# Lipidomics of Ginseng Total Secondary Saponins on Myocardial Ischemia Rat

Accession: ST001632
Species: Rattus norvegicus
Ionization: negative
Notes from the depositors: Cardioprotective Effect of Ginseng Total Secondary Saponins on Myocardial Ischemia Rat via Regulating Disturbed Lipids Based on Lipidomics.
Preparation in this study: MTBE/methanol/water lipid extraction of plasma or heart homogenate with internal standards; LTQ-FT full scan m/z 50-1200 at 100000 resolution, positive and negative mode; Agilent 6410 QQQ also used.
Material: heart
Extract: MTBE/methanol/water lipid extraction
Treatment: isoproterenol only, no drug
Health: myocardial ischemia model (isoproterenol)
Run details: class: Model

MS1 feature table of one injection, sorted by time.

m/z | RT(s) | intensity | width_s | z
740.493 | 199 | 4.7e3 | 5 | -
791.490 | 199 | 1.7e3 | 5 | -
853.578 | 205 | 4.8e3 | 9 | -
949.672 | 210 | 1.1e4 | 5 | 1
740.493 | 226 | 1.9e3 | 22 | -
867.294 | 229 | 9.6e3 | 5 | -
853.578 | 245 | 2.4e3 | 21 | -
659.235 | 319 | 6.9e3 | 5 | -
713.474 | 319 | 1.4e3 | 35 | -
826.559 | 321 | 1.6e3 | 8 | -
853.577 | 331 | 1.6e3 | 10 | -
842.248 | 344 | 6.2e3 | 15 | 1
798.220 | 358 | 1.9e3 | 7 | -
724.507 | 359 | 1.9e3 | 4 | -
810.221 | 361 | 3.5e3 | 13 | -
713.474 | 365 | 1.6e3 | 15 | -
832.182 | 382 | 2.7e3 | 7 | -
766.195 | 384 | 3.8e3 | 31 | -
949.673 | 394 | 2.6e3 | 21 | -
663.282 | 394 | 2.3e3 | 15 | -
943.654 | 398 | 4.2e3 | 7 | -
601.231 | 399 | 1.8e3 | 5 | -
601.277 | 399 | 1.0e3 | 5 | -
751.245 | 400 | 3.7e3 | 10 | -
683.258 | 401 | 1.0e4 | 11 | 1
791.491 | 401 | 2.8e3 | 5 | -
734.169 | 401 | 2.8e3 | 27 | -
714.478 | 401 | 2.3e3 | 5 | -
692.228 | 402 | 2.6e3 | 28 | -
569.274 | 403 | 4.2e3 | 3 | -
512.300 | 405 | 3.2e3 | 8 | -
904.576 | 407 | 2.2e3 | 14 | -
627.252 | 408 | 1.5e3 | 11 | -
601.278 | 408 | 1.4e3 | 19 | -
691.225 | 411 | 1.1e4 | 21 | -
759.212 | 411 | 4.2e3 | 20 | -
625.255 | 411 | 3.7e3 | 21 | -
601.245 | 412 | 7.8e3 | 20 | 1
601.232 | 412 | 2.9e3 | 15 | -
827.200 | 412 | 1.7e3 | 9 | -
